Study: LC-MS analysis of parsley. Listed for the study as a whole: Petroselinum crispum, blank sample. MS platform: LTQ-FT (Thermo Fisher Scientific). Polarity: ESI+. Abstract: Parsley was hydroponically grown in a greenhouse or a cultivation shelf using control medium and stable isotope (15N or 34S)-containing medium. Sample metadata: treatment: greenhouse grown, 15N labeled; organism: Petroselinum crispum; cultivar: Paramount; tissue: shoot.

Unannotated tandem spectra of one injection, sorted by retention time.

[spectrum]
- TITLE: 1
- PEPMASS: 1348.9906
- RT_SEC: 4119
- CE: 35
Ion m/z;RA [%]
610.2640;14
629.0610;28
759.3997;13
776.2394;20
776.9000;26
1017.3433;15
1044.4407;42
1045.2537;90
1046.3282;13
1063.3030;15
1089.5066;19
1091.7123;34
1138.8130;61
1176.3455;22
1177.2271;44
1178.2024;12
1198.5109;21
1227.0144;50
1227.9642;23
1276.1624;30
1277.3591;100
1278.1440;33

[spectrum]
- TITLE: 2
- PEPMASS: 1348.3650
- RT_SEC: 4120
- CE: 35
Ion m/z;RA [%]
495.2080;26
627.5702;24
628.4165;27
629.3431;32
775.7721;28
777.1737;100
787.3873;25
874.9402;39
967.2487;39
1044.1918;86
1045.2424;39
1063.1702;42
1090.2380;25
1138.0721;35
1174.6609;28
1176.1724;30
1176.9937;74
1226.9658;53
1276.1150;33
1276.7280;93
1277.4506;68
1329.4568;39

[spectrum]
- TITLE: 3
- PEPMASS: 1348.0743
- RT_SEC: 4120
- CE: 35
Ion m/z;RA [%]
638.3055;54
709.6410;50
739.7788;29
775.9854;41
777.4766;39
804.8522;23
931.3254;24
967.2789;59
1035.7401;34
1044.6934;43
1090.7167;100
1159.3801;28
1183.5245;28
1184.4767;30
1185.5115;25
1197.9174;70
1260.2529;44
1276.4572;25
1277.3876;70
1285.8972;23
1303.5161;93
1332.1921;47

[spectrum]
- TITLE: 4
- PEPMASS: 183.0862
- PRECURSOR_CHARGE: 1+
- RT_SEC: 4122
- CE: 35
Ion m/z;RA [%]
68.9217;4
86.9444;1
99.0062;3
111.0293;4
123.0963;1
129.0124;11
137.1098;1
141.9179;7
147.0294;66
164.9227;100

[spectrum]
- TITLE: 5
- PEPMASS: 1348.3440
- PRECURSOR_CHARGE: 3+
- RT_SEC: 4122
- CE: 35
Ion m/z;RA [%]
776.1812;5
777.0067;13
778.2200;5
1044.9785;11
1063.0262;9
1091.9784;8
1138.5490;8
1177.2778;14
1227.0563;8
1276.9210;13
1277.5334;7
1383.1938;60
1384.0729;12
1432.5493;10
1433.3589;61
1434.2570;5
1489.5275;43
1490.4523;97
1491.6337;9
1540.0841;6
1632.9370;100
1633.7982;28

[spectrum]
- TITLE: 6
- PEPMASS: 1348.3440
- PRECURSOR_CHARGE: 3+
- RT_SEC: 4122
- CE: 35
Ion m/z;RA [%]
628.6007;9
776.3394;18
777.1961;12
1016.5358;11
1043.3013;8
1044.4250;15
1045.4421;10
1138.9133;13
1176.3466;10
1177.2109;8
1226.3320;17
1227.1409;9
1276.4250;24
1382.9761;70
1432.6071;29
1433.5209;10
1489.5630;100
1490.3097;65
1540.1472;8
1631.9133;15
1632.8792;83
1633.7722;18

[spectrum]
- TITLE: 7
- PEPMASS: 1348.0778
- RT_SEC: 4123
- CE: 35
Ion m/z;RA [%]
629.4731;41
726.1656;25
747.1722;10
775.9800;26
786.2961;42
803.5461;13
805.2269;35
966.3070;14
1029.2883;10
1060.7258;21
1077.5497;15
1092.1353;43
1139.2386;20
1157.3750;23
1184.9163;19
1226.0211;100
1227.5894;35
1251.7649;25
1252.7119;21
1275.4637;51
1276.1743;55
1329.8823;19

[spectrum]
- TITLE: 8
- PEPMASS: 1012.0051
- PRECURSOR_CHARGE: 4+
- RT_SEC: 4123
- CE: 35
Ion m/z;RA [%]
495.0935;21
777.0422;31
786.4755;10
799.7238;14
870.7124;12
922.6082;29
923.8210;11
984.7959;14
1045.6523;19
1090.1006;20
1091.2258;40
1091.9877;8
1141.2559;38
1142.1016;13
1176.7732;13
1177.6667;100
1178.8175;9
1226.9517;20
1228.0582;37
1233.4006;12
1276.2473;10
1383.8083;12

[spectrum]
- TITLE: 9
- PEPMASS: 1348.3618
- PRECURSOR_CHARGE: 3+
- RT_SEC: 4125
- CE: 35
Ion m/z;RA [%]
629.0702;6
776.5626;9
777.2617;11
1017.2426;6
1045.0693;19
1046.2422;6
1091.3313;6
1138.8334;9
1177.2034;18
1226.7810;11
1276.0515;12
1277.2010;18
1278.1666;8
1382.9955;32
1383.8582;44
1433.5244;33
1434.2357;6
1489.7655;11
1490.4325;73
1491.2490;32
1633.5134;100
1634.5106;12

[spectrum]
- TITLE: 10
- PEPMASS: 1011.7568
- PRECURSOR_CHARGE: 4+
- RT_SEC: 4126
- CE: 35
Ion m/z;RA [%]
494.8977;24
637.4449;21
766.3661;28
777.1871;19
885.8911;20
921.6637;32
923.3905;19
945.2345;34
993.7517;37
1088.9139;70
1090.8492;80
1091.4863;36
1138.7683;66
1140.4728;26
1141.5354;100
1143.7192;30
1149.1892;20
1177.1638;29
1198.5908;26
1227.0129;52
1385.6390;35
1433.1515;37

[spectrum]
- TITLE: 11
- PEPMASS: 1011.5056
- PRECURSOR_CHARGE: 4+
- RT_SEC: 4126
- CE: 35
Ion m/z;RA [%]
348.5530;20
453.0583;20
633.4770;18
657.0177;17
742.5660;33
786.5834;19
872.2030;36
881.1499;20
914.7206;50
922.1477;57
931.6434;21
957.1567;25
996.5062;70
1016.5544;23
1078.7355;62
1090.3268;100
1091.1746;80
1141.1985;23
1176.6987;17
1226.5159;60
1301.2067;21
1382.4099;15

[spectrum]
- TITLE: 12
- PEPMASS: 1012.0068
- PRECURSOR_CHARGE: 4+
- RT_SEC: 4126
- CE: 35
Ion m/z;RA [%]
629.0961;22
630.5729;18
777.2124;25
813.7023;13
877.2834;17
922.3809;50
953.1864;13
984.5774;14
994.2090;22
1089.4354;44
1091.6001;68
1139.3280;28
1141.8030;27
1161.2134;14
1177.5315;100
1179.8048;26
1199.2300;12
1221.1237;12
1227.0957;80
1227.9507;33
1383.3658;15
1384.4420;15

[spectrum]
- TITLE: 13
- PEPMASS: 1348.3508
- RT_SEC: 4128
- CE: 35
Ion m/z;RA [%]
495.2064;20
501.1118;16
514.1836;16
629.1518;20
758.6582;13
775.6565;37
776.5114;18
777.2068;68
1016.3955;32
1044.1285;99
1045.3232;39
1062.2795;32
1088.5469;13
1091.0225;59
1176.1384;31
1177.3757;24
1226.7859;47
1275.3081;28
1276.1512;39
1277.5229;100
1279.6047;15
1280.3250;20

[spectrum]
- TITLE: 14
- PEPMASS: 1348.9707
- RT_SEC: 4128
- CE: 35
Ion m/z;RA [%]
493.9368;21
628.8894;39
776.0967;16
777.1288;98
778.1074;32
874.3745;24
1044.1748;40
1045.0432;100
1089.9465;18
1091.3396;54
1139.2949;16
1176.0527;29
1177.3477;56
1178.4727;26
1198.4454;19
1226.5195;29
1227.5828;50
1275.9117;98
1276.7026;24
1277.4075;77
1278.5035;24
1309.2682;23

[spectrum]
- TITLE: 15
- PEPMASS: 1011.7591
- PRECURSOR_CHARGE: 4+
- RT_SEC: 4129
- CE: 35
Ion m/z;RA [%]
353.2242;14
580.1230;22
764.9984;14
785.7793;17
849.5126;21
879.0765;19
921.8134;27
922.8499;43
993.4170;14
1017.3328;32
1089.4854;100
1091.4001;50
1141.6047;26
1177.1576;44
1177.8580;40
1226.9524;37
1227.6223;17
1228.2646;28
1232.4458;15
1334.0001;20
1383.5251;43
1488.2955;16

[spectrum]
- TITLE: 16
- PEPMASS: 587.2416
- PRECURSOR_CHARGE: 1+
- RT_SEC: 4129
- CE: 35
Ion m/z;RA [%]
211.1815;3
239.0487;2
240.1794;2
255.2165;3
271.1296;5
273.2850;1
281.0771;1
287.3400;1
299.0839;100
300.1617;5
301.2440;11
513.3401;1
514.3732;2
525.2278;1
527.2168;1
528.3056;2
543.2479;6
559.3774;2
569.2808;24
570.3577;1

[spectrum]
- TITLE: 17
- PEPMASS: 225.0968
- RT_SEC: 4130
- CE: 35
Ion m/z;RA [%]
94.8999;2
99.9811;2
105.0638;2
108.9487;2
123.0930;2
126.8311;2
137.0812;2
147.0010;7
149.0565;7
163.0533;2
164.9772;14
167.1044;2
179.1456;15
180.9638;4
183.0626;14
183.9749;25
189.1579;12
195.1493;4
197.1244;17
207.0524;100
208.1862;10
209.1553;20

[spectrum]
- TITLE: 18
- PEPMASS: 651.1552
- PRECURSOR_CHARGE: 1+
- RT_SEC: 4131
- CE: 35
Ion m/z;RA [%]
270.9878;100
403.1436;2
433.0587;5
475.1364;3
501.2164;1
519.1823;60
565.1142;7
606.9681;2
633.2019;2

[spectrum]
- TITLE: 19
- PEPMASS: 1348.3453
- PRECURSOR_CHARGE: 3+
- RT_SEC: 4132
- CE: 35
Ion m/z;RA [%]
628.8871;5
776.1143;6
777.1724;13
1043.9916;10
1045.0686;16
1197.8628;7
1226.7827;12
1227.5288;7
1276.8794;17
1277.4993;16
1382.9299;53
1383.7393;20
1384.6089;7
1432.9376;43
1433.6854;24
1489.4688;29
1490.3038;100
1491.5216;9
1492.6687;7
1633.0392;58
1633.8766;28
1765.5398;9

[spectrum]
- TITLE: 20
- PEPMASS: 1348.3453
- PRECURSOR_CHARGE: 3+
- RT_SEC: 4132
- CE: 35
Ion m/z;RA [%]
507.5225;6
628.5123;7
629.1837;9
777.0601;24
1044.7141;10
1063.3136;6
1091.4221;6
1177.1061;6
1226.3040;10
1227.2228;6
1275.8789;13
1276.8481;8
1277.6313;9
1382.5248;47
1383.2810;12
1432.6750;27
1433.5287;12
1489.0151;20
1489.9814;100
1491.0690;10
1632.6041;54
1633.4879;34

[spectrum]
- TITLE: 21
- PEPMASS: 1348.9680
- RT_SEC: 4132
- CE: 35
Ion m/z;RA [%]
629.1646;87
776.1043;18
776.9626;99
875.2618;22
1035.0602;20
1043.9832;66
1044.5999;29
1045.2126;93
1046.2194;21
1091.4446;40
1092.6182;19
1132.9556;22
1176.1013;60
1177.2693;100
1198.3926;24
1226.9297;33
1227.5674;29
1228.4786;19
1276.0027;34
1276.7157;87
1277.3171;46
1278.3204;24

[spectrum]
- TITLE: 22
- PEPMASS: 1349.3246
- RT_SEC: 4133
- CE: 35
Ion m/z;RA [%]
512.8568;13
629.1072;20
776.9731;36
1017.7240;12
1044.8252;79
1046.0432;100
1047.1367;12
1063.3342;23
1090.6997;20
1091.4939;19
1176.9799;31
1177.6545;26
1179.5837;12
1199.0596;18
1226.9882;29
1227.6399;29
1259.5046;20
1261.2883;19
1276.1942;16
1276.9855;20
1278.4828;33
1279.4592;19

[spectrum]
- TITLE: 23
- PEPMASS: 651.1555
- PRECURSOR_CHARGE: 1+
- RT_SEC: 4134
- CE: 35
Ion m/z;RA [%]
271.0905;100
403.2056;2
433.0543;6
475.1630;3
501.2164;2
519.0988;59
565.0353;5
633.3239;1

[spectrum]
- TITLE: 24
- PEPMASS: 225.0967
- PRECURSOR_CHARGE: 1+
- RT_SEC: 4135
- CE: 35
Ion m/z;RA [%]
100.1319;3
104.9696;4
109.0103;2
113.0933;3
123.0964;4
147.0583;8
151.0102;3
162.9208;6
165.1652;12
167.0760;3
168.9945;4
177.0675;2
179.0368;20
181.1158;4
183.0221;8
183.9313;35
189.1514;12
197.0972;17
206.9447;100
209.1083;23
210.0743;2
210.9913;3

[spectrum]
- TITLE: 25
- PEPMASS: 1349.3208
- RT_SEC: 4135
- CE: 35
Ion m/z;RA [%]
628.4388;20
629.4192;24
759.3250;16
776.2017;31
777.2389;47
778.1201;24
1017.3331;23
1027.1111;24
1045.1450;67
1046.1798;43
1089.9822;21
1092.0479;38
1139.1541;100
1157.1401;15
1159.4781;23
1176.7415;28
1178.3984;20
1227.7344;47
1276.9022;37
1278.1990;48
1279.1641;23
1313.3341;23

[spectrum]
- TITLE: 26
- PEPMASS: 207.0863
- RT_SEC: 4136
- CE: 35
Ion m/z;RA [%]
68.9080;3
82.9875;2
89.0087;8
100.9836;2
109.0079;2
110.8889;5
128.9715;18
133.0798;21
144.9534;15
147.0569;53
149.1273;3
151.0611;49
161.0602;3
163.1116;2
165.0645;2
175.0346;2
176.0984;16
177.0920;12
179.0841;9
189.0016;100
191.0675;2
192.0698;3

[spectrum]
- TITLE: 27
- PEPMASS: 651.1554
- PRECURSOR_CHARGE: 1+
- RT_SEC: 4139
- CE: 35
Ion m/z;RA [%]
271.1175;100
403.0665;3
433.0629;5
475.1212;3
501.0184;1
519.0699;59
565.0188;5
632.7872;1

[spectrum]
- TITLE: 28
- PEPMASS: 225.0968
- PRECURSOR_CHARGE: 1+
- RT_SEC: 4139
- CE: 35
Ion m/z;RA [%]
81.0025;3
94.9892;3
105.0427;6
109.0152;2
147.0159;6
149.0063;3
151.0206;4
152.9562;2
157.1326;2
160.9185;3
162.9380;6
165.0640;14
166.9991;5
179.1023;15
181.1238;7
182.9640;15
183.9655;28
189.0650;14
195.0313;7
196.9926;15
207.1107;100
208.9771;16

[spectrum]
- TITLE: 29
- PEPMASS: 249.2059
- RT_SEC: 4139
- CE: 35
Ion m/z;RA [%]
101.0160;5
114.9268;33
116.9094;15
132.9402;2
137.1057;1
172.9724;100
175.0270;9
177.0922;2
187.0779;1
189.2312;6
191.0994;2
193.0486;3
203.1793;4
204.9393;1
207.0662;3
221.1256;3
231.0628;30
234.0772;1
240.1790;1

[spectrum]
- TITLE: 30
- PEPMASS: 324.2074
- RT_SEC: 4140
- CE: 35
Ion m/z;RA [%]
211.9853;3
222.1364;1
268.1672;100
306.0118;1

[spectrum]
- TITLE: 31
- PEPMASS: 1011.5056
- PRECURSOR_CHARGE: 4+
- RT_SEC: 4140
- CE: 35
Ion m/z;RA [%]
687.5940;23
730.3423;44
773.9110;31
835.0356;100
921.8147;15
922.9170;43
967.3018;35
970.0942;97
993.0525;81
1019.4075;50
1089.5634;17
1091.8267;77
1226.2035;61
1383.4441;59
1448.3358;25

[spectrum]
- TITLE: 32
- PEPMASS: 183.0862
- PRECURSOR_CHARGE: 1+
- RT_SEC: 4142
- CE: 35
Ion m/z;RA [%]
98.9090;3
111.0002;3
123.0988;1
128.9835;11
141.9467;7
146.9384;58
165.0331;100

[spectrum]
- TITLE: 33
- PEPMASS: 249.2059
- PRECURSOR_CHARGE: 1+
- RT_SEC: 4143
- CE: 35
Ion m/z;RA [%]
97.0986;1
100.9794;8
114.9517;24
116.8831;11
132.8415;1
136.9836;1
153.0169;1
173.0009;100
174.9426;10
179.2173;2
188.9188;6
191.0194;2
193.1242;3
203.1169;4
207.2289;1
213.1706;2
221.1834;2
231.0351;24

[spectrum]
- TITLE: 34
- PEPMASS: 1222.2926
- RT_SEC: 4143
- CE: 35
Ion m/z;RA [%]
663.5155;16
754.1758;10
755.0529;8
777.8114;7
867.2532;12
878.2037;16
879.0133;9
889.8999;22
958.3485;6
978.0345;51
979.1678;15
989.7466;38
990.3787;18
991.1115;24
999.0444;15
1065.6444;4
1070.2888;15
1090.0112;100
1091.0929;36
1113.8623;11
1131.4988;6
1176.3013;15

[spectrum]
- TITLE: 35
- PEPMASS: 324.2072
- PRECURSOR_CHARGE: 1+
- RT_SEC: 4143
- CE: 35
Ion m/z;RA [%]
212.1199;3
268.1385;100

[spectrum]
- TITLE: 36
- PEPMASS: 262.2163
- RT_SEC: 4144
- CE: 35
Ion m/z;RA [%]
133.0940;1
147.0784;2
161.0664;1
203.1269;100
244.1968;1

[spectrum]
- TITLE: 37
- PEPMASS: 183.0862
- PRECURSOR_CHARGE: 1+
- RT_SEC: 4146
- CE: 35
Ion m/z;RA [%]
68.9891;4
86.9559;1
98.9750;2
111.0005;3
123.0521;1
129.0433;10
141.9777;6
146.9750;60
164.9522;100

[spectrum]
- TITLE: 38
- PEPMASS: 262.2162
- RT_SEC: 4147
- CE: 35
Ion m/z;RA [%]
147.0935;2
203.1319;100
244.2045;1

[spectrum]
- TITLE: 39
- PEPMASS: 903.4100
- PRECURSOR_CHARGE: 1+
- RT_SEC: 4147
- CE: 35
Ion m/z;RA [%]
369.2510;1
617.4288;2
619.3826;4
651.4254;15
705.3098;1
723.2222;9
741.2700;100
765.4677;2
783.3560;2
831.1386;1
849.4172;2
867.3140;3
885.3784;2

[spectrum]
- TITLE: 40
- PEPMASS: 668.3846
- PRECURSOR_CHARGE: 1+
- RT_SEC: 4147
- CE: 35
Ion m/z;RA [%]
238.7779;31
288.1840;14
327.2868;27
381.0935;35
453.1923;27
488.6766;25
489.5088;12
502.1212;14
516.6783;14
520.1046;21
535.6143;27
536.4734;12
596.3940;21
598.4075;23
614.8344;31
624.4846;35
632.7448;40
633.3668;25
650.2100;100
650.9965;12
651.6896;38
659.2634;16

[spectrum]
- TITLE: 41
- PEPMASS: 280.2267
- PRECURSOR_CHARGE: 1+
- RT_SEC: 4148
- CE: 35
Ion m/z;RA [%]
164.8085;2
190.8535;2
194.1467;6
201.2305;1
203.1566;47
204.1284;2
205.9883;3
208.1609;2
211.1353;1
219.7577;2
221.0809;5
222.1459;2
224.0661;2
234.1547;2
236.1678;5
244.0549;1
249.1077;3
252.2392;3
259.1084;2
262.1306;100
264.2521;4
265.0471;10

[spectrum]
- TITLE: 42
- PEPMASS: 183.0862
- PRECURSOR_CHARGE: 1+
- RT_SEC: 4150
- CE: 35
Ion m/z;RA [%]
68.8806;4
87.0093;1
98.9095;3
111.0579;3
128.9845;11
141.8531;6
146.9873;57
164.9365;100

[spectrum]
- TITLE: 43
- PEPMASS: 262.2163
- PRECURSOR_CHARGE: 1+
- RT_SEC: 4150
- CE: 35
Ion m/z;RA [%]
133.0182;2
147.0368;3
203.1696;100

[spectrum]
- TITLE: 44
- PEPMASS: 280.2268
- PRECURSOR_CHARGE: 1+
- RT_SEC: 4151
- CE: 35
Ion m/z;RA [%]
105.1060;3
109.0004;2
127.9992;2
147.1953;1
159.0701;3
164.9322;4
194.0136;2
203.0857;54
205.9395;2
208.1578;2
221.2209;1
222.1193;2
233.9398;2
235.0966;2
236.0906;5
236.9499;2
238.1253;5
249.1507;4
261.0303;4
262.0807;100
265.0301;15
271.8222;2

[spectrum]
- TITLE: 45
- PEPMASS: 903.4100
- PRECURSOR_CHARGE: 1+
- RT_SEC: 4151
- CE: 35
Ion m/z;RA [%]
417.1495;1
601.2883;2
617.4339;3
619.3572;5
633.4929;2
651.4294;16
705.3065;2
722.8412;2
723.4423;9
740.7958;14
741.4044;100
743.4882;1
765.4571;2
777.3885;1
783.2488;1
819.3889;1
831.3880;2
849.4324;2
867.2021;4
885.3886;3

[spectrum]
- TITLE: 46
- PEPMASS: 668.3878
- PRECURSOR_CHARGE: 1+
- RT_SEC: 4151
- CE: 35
Ion m/z;RA [%]
280.1636;10
287.0784;34
295.2831;11
313.1411;17
327.1823;100
471.1810;21
476.0762;13
488.5707;15
502.7491;11
520.3134;12
536.1327;27
541.0700;19
547.3084;19
574.6382;14
608.2133;21
622.1423;18
632.6440;24
633.3230;36
639.3868;10
640.4351;25
650.1135;41
651.2134;19

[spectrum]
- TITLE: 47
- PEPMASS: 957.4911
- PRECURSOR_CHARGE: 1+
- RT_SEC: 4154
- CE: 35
Ion m/z;RA [%]
655.3818;1
673.4433;7
687.3893;1
705.4965;10
759.4194;2
777.3110;10
795.3611;100
819.3782;3
837.3876;3
885.4233;2
903.5264;4
921.4003;6
939.4529;2

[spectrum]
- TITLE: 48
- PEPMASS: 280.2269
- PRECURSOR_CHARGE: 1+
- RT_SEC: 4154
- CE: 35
Ion m/z;RA [%]
127.9222;2
155.8341;1
169.9808;2
193.9523;1
198.0957;2
201.2328;1
203.2142;43
205.8843;2
208.1740;2
219.0598;2
221.1370;2
222.1466;3
234.2966;1
235.0550;2
235.8967;3
239.0547;2
248.8874;4
250.2129;1
252.2704;2
262.1627;100
265.0531;8

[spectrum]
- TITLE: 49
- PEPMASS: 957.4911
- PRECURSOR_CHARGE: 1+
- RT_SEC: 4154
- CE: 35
Ion m/z;RA [%]
656.4074;2
673.4596;2
674.3642;5
705.4642;4
706.4280;9
760.2667;2
777.4098;2
778.4065;8
795.4769;20
796.3654;100
819.7982;1
820.5806;3
838.6156;2
904.4958;5
922.4409;6
940.4368;2

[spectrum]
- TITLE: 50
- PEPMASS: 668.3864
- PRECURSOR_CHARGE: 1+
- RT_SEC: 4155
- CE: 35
Ion m/z;RA [%]
265.2593;19
309.1293;21
313.1222;34
327.3702;64
456.6569;12
460.3009;16
471.2876;80
500.5108;11
506.1377;16
539.9019;20
552.3747;31
554.5518;12
567.4504;13
576.5701;11
582.5419;11
600.7635;24
604.1304;14
633.0305;90
635.4590;17
637.5325;26
650.4109;100
651.0461;13

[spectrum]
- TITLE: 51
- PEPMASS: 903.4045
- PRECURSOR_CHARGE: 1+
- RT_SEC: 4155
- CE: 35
Ion m/z;RA [%]
601.2109;2
619.3602;6
633.4105;2
651.3760;15
705.2945;2
723.3278;8
741.2874;100
745.2572;1
747.2924;1
849.3925;2
867.2734;3
885.2877;1

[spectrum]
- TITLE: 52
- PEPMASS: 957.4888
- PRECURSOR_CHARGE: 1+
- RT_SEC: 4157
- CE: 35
Ion m/z;RA [%]
655.4601;1
673.3636;6
687.4816;1
705.3866;10
759.3032;2
777.3881;8
795.3636;100
819.5090;2
837.4564;2
885.4897;2
903.5205;4
921.3542;5
939.4431;2

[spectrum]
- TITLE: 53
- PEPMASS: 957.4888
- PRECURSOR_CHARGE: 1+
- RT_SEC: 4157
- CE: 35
Ion m/z;RA [%]
673.5792;2
674.3862;6
688.2824;1
705.3028;3
706.4480;11
760.4565;2
777.5841;2
778.4723;8
794.6993;1
795.5630;24
796.3430;100
820.2245;4
837.9971;2
886.4362;2
904.4474;5
922.4271;7
940.4290;2

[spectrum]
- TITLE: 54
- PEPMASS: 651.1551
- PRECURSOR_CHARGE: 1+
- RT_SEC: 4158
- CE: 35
Ion m/z;RA [%]
225.1288;2
263.2177;2
270.9934;95
272.1856;98
328.1013;2
404.1645;7
433.2247;4
434.1007;7
476.1304;2
502.0599;3
519.1716;35
520.1002;100
562.4427;2
564.8494;2
566.1304;11
593.6670;2
606.3094;2
608.2626;3
616.2181;1
619.3947;2
633.3770;1
634.2055;3

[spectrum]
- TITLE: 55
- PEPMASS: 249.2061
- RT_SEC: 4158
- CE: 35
Ion m/z;RA [%]
96.9585;2
100.9000;6
114.9097;38
116.9558;15
133.0209;1
159.0700;1
172.9707;100
174.8290;9
177.0163;3
189.1618;1
190.9690;4
193.1493;3
203.1276;6
205.2603;1
213.1514;1
219.1172;2
221.2039;2
230.9822;32
234.0855;1

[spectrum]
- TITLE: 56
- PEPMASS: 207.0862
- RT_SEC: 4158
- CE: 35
Ion m/z;RA [%]
68.9409;7
82.9741;3
88.9676;13
108.9703;2
110.9905;7
128.9363;20
133.0119;30
145.0386;20
146.9903;47
149.0022;5
151.0898;60
161.0726;3
162.8600;3
165.0623;5
165.8977;3
171.0881;2
176.0847;8
177.0341;9
179.1589;6
189.0161;100
191.0632;3
192.0630;3

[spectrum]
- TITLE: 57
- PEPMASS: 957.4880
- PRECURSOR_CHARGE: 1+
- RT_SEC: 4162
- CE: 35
Ion m/z;RA [%]
655.4393;2
673.4949;7
687.4200;2
705.4145;12
759.3624;2
777.4838;9
795.3480;100
819.5233;3
837.4809;2
885.3243;2
903.3826;5
921.5387;5
939.4599;2

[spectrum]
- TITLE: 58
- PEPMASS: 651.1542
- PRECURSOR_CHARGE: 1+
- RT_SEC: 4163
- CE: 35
Ion m/z;RA [%]
271.0653;100
313.2010;1
403.2855;2
433.1902;5
475.0441;3
501.1451;1
519.1453;58
565.1360;5
633.2595;1

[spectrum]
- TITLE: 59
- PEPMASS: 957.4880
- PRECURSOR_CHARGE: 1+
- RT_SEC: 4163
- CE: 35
Ion m/z;RA [%]
672.6782;1
673.3729;2
674.4651;7
688.5197;1
705.2986;6
706.3679;10
760.3253;1
777.5534;2
778.4489;9
795.7378;48
796.4016;100
802.3381;1
820.3372;4
838.4848;2
844.4621;1
868.4122;2
886.3624;4
904.4653;6
922.4501;7
940.1953;2

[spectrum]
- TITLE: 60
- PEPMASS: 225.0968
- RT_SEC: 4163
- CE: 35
Ion m/z;RA [%]
104.9983;3
110.9904;3
133.1369;2
146.9447;5
149.1861;2
155.0630;4
163.9445;3
165.0675;11
167.0024;3
168.9347;2
179.1416;15
181.0092;14
183.2274;17
183.9765;22
189.0952;11
195.0623;28
196.9889;17
204.0247;2
206.9859;100
208.1043;13
209.1472;21
211.0283;2

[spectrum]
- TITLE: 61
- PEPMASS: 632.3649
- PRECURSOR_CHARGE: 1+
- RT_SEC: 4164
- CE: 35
Ion m/z;RA [%]
274.9460;1
279.9438;2
371.0659;2
374.4048;1
399.4153;3
417.2925;24
435.3885;100
561.3476;3
566.6332;1
578.7890;12
579.3918;85
586.3015;2
588.4720;1
596.2147;3
597.2836;6
614.3721;6
623.2359;1

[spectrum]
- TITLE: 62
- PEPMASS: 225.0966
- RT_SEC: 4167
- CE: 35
Ion m/z;RA [%]
95.1102;2
104.8557;4
109.0104;2
111.0781;2
112.9952;2
122.8373;5
133.0703;2
137.1103;2
146.9078;9
149.1557;2
165.0295;16
167.1149;5
179.0753;21
181.1087;5
183.1152;16
184.0075;22
189.1610;14
195.1235;18
197.0647;13
206.9693;100
208.0325;17
209.0537;14

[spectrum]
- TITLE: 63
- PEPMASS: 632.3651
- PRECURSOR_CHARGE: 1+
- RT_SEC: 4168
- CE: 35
Ion m/z;RA [%]
270.0016;1
417.3427;22
429.3547;1
431.4001;1
435.2390;100
466.8212;2
561.2563;3
579.3559;96
583.1376;1
586.4654;2
597.2065;6
614.4214;3
